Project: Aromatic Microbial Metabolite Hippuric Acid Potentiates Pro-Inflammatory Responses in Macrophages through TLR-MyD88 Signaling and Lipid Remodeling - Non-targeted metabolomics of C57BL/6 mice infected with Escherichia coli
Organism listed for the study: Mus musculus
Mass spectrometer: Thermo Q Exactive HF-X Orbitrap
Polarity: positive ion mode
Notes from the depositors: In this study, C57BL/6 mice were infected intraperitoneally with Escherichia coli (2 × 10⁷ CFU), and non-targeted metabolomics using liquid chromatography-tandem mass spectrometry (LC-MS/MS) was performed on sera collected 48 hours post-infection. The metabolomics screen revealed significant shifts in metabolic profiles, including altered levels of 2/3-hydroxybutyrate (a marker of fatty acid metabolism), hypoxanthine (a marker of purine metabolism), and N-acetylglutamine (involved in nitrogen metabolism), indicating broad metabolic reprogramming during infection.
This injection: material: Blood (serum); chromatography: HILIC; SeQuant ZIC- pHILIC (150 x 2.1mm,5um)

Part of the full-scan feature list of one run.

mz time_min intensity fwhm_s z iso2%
316.9399 14.29 1.0e5 51 - -
217.1075 14.31 4.9e6 6 - -
172.1336 14.31 2.7e6 53 - -
183.0786 14.31 1.7e5 60 - -
180.1022 14.31 1.0e5 25 - -
171.1132 14.33 5.0e6 25 - -
118.0795 14.33 1.1e6 32 - -
127.0757 14.33 4.7e5 77 - -
124.0972 14.35 3.6e6 19 - -
192.1235 14.35 1.1e5 15 - -
420.3194 14.35 1.1e5 44 - -
79.0214 14.36 1.3e6 44 - -
214.9276 14.36 3.3e5 183 - -
85.0511 14.36 2.5e5 250 - -
158.9610 14.40 9.7e5 9 - -
414.8630 14.40 1.2e5 87 - -
149.0964 14.40 1.1e5 25 - -
88.0508 14.40 1.1e5 20 - -
98.9844 14.42 8.5e5 41 - -
173.0813 14.44 1.5e6 15 - -
90.0552 14.44 1.2e5 93 - -
210.0800 14.46 3.7e5 264 - -
164.1367 14.46 1.1e5 10 - -
164.0851 14.50 4.8e5 71 - -
105.0701 14.50 1.4e5 38 - -
234.1857 14.51 1.4e5 52 - -
124.0971 14.53 3.3e6 9 - -
176.9760 14.55 3.8e5 55 - -
195.1231 14.57 1.1e6 11 - -
158.9611 14.57 8.9e5 75 - -
129.0661 14.57 1.1e5 17 - -
118.0795 14.59 1.4e6 53 - -
283.1757 14.59 1.1e5 46 - -
159.1020 14.61 1.2e5 90 - -
58.0653 14.61 1.1e5 18 - -
155.1434 14.63 1.1e5 50 - -
149.1329 14.65 1.1e5 43 - -
98.9845 14.68 7.7e5 33 - -
164.0914 14.68 2.1e5 58 - -
360.9215 14.68 1.5e5 64 - -
